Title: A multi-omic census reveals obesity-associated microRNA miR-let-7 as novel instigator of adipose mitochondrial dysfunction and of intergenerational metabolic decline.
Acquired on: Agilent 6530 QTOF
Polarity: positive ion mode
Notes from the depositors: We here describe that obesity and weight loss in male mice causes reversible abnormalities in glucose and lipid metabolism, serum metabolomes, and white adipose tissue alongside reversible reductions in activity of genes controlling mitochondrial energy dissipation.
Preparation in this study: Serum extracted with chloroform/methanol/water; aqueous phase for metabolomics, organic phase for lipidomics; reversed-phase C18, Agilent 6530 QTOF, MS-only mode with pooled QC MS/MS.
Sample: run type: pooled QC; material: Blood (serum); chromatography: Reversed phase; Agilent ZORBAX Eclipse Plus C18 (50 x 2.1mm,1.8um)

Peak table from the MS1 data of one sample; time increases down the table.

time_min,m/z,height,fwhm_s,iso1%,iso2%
1.35,250.975,1.4e3,2,-,-
1.35,404.016,8.6e2,2,-,-
1.35,924.026,8.6e2,3,-,-
1.35,188.010,7.3e2,2,-,-
1.36,275.027,3.7e3,2,-,-
1.36,190.118,1.8e3,3,-,-
1.36,303.030,4.2e3,1,-,-
1.36,578.119,3.9e3,2,-,-
1.36,270.961,1.9e3,4,-,-
1.36,219.025,1.7e3,1,-,-
1.36,373.056,1.5e3,2,-,-
1.36,325.014,1.4e3,2,-,-
1.36,123.173,1.1e3,3,-,-
1.36,264.948,8.4e2,2,-,-
1.36,364.068,7.1e2,3,-,-
1.37,126.021,2.6e3,9,-,-
1.37,362.053,1.6e3,1,-,-
1.37,166.075,1.1e3,2,-,-
1.37,404.174,1.0e3,2,-,-
1.37,622.079,7.2e2,2,-,-
1.37,143.117,1.9e3,2,-,-
1.37,384.029,7.3e2,2,-,-
1.38,181.009,3.6e3,2,-,-
1.38,61.011,3.0e3,2,-,-
1.38,106.049,2.6e3,3,-,-
1.38,309.111,2.1e3,1,-,-
1.38,134.078,1.8e3,2,-,-
1.38,198.092,1.6e3,3,-,-
1.38,186.075,1.4e3,3,-,-
1.38,158.117,1.4e3,2,-,-
1.38,181.066,1.2e3,2,-,-
1.38,150.977,1.2e3,3,-,-
1.38,174.032,1.1e3,3,-,-
1.38,364.062,1.1e3,3,-,-
1.38,427.090,1.1e3,7,-,-
1.38,151.197,1.0e3,3,-,-
1.38,185.984,8.6e2,4,-,-
1.38,172.041,3.5e3,3,21,-
1.38,273.086,3.3e3,1,-,-
1.38,233.985,2.8e3,3,-,-
1.38,63.045,2.7e3,3,-,-
1.38,140.069,2.2e3,2,-,-
1.38,164.921,1.3e3,3,-,-
1.38,339.090,1.0e3,2,-,-
1.38,45.035,1.0e3,3,-,-
1.38,155.039,9.3e2,4,-,-
1.38,154.055,8.4e2,2,-,-
1.39,98.985,2.6e3,7,-,-
1.39,119.038,9.9e2,3,-,-
1.39,113.964,8.8e2,6,-,-
1.39,246.053,8.5e2,2,-,-
1.39,172.957,2.5e3,9,17,38
1.39,200.034,1.4e3,2,-,-
1.39,320.095,1.4e3,2,-,-
1.39,170.088,1.1e3,3,-,-
1.40,131.035,1.9e3,2,-,-
1.40,405.027,1.8e3,2,-,-
1.40,74.061,1.5e3,2,-,-
1.40,665.015,3.6e3,3,23,-
1.40,120.066,1.7e3,18,-,-
1.40,348.073,1.4e3,3,-,-
1.40,334.978,1.4e3,2,-,-
1.40,570.963,1.2e3,2,-,-
1.40,398.062,7.5e2,4,-,-
1.40,187.106,7.4e2,2,-,-
1.41,252.973,4.0e3,4,-,-
1.41,351.056,2.6e3,2,-,-
1.41,376.085,1.5e3,2,-,-
1.41,186.078,1.3e3,3,-,-
1.41,272.010,1.0e3,5,-,-
1.41,894.995,9.6e2,2,-,-
1.41,680.992,8.9e2,3,-,-
1.41,900.998,8.7e2,3,-,-
1.41,142.086,7.7e2,3,-,-
1.41,90.055,7.2e2,4,-,-
1.42,212.009,3.0e3,3,-,-
1.42,637.016,2.4e3,2,20,-
1.42,674.968,2.1e3,2,32,27
1.42,431.009,2.1e3,3,-,-
1.42,43.019,1.7e3,2,-,-
1.42,879.018,1.3e3,2,-,-
1.42,659.001,1.3e3,2,-,-
1.42,652.985,1.1e3,2,-,-
1.42,68.998,1.0e3,3,-,-
1.42,888.978,9.5e2,4,56,-
1.42,216.175,9.0e2,2,-,-
1.42,520.978,8.4e2,3,-,-
1.42,436.982,8.3e2,2,-,-
1.42,111.008,3.5e3,3,-,-
1.42,423.008,2.5e3,3,-,-
1.42,158.153,2.0e3,2,-,-
1.42,645.013,2.0e3,3,-,-
1.42,674.975,1.6e3,3,43,-
1.42,548.978,1.6e3,3,-,-
1.42,466.979,1.5e3,2,-,-
1.42,623.029,1.5e3,3,28,-
1.42,176.106,1.3e3,3,-,-
1.42,491.087,1.3e3,2,-,-
1.42,328.983,9.4e2,2,-,-
1.42,163.113,8.6e2,6,-,-
